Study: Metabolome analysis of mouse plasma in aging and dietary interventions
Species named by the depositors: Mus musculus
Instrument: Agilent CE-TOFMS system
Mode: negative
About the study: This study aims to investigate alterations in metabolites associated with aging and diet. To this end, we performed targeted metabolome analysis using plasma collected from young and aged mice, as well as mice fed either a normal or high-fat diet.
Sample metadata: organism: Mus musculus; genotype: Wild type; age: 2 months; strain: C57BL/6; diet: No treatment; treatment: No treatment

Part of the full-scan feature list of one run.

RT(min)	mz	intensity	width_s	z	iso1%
2.31	106.019	2.0e3	6	-	-
2.32	119.990	6.3e3	7	-	-
2.32	92.338	3.0e3	11	-	-
2.32	61.168	2.5e3	6	-	-
2.32	121.415	1.9e3	12	-	-
2.32	96.971	1.7e3	15	-	-
2.33	152.065	2.7e3	16	-	-
2.35	60.262	5.7e3	5	-	-
2.35	58.742	4.3e3	6	-	-
2.35	118.929	1.8e3	8	-	-
2.35	150.045	1.7e3	3	-	-
2.36	72.994	1.5e3	67	-	-
2.38	58.547	3.0e3	6	-	-
2.38	60.801	2.9e3	9	-	-
2.39	60.873	2.6e3	7	-	-
2.40	121.639	1.6e3	4	-	-
2.41	60.090	1.0e4	17	-	-
2.41	61.478	2.1e3	3	-	-
2.41	121.369	2.0e3	3	-	-
2.42	120.333	5.0e3	3	-	-
2.43	61.232	2.3e3	6	-	-
2.45	120.308	5.2e3	12	-	-
2.45	118.402	1.9e3	6	-	-
2.47	92.144	1.1e4	10	-	-
2.47	60.212	6.2e3	4	-	-
2.47	152.061	2.4e3	7	-	-
2.47	61.365	2.2e3	7	-	-
2.48	118.452	2.1e3	7	-	-
2.48	118.301	2.0e3	5	-	-
2.49	120.729	3.3e3	9	-	-
2.49	60.955	2.5e3	12	-	-
2.50	59.984	1.4e4	10	-	-
2.50	118.694	1.6e3	5	-	-
2.51	91.036	2.1e3	5	-	-
2.51	121.414	2.0e3	7	-	-
2.52	294.982	2.4e3	115	-	-
2.52	121.870	1.5e3	5	-	-
2.53	61.114	2.9e3	3	-	-
2.53	118.731	1.8e3	7	-	-
2.55	96.971	1.8e3	9	-	-
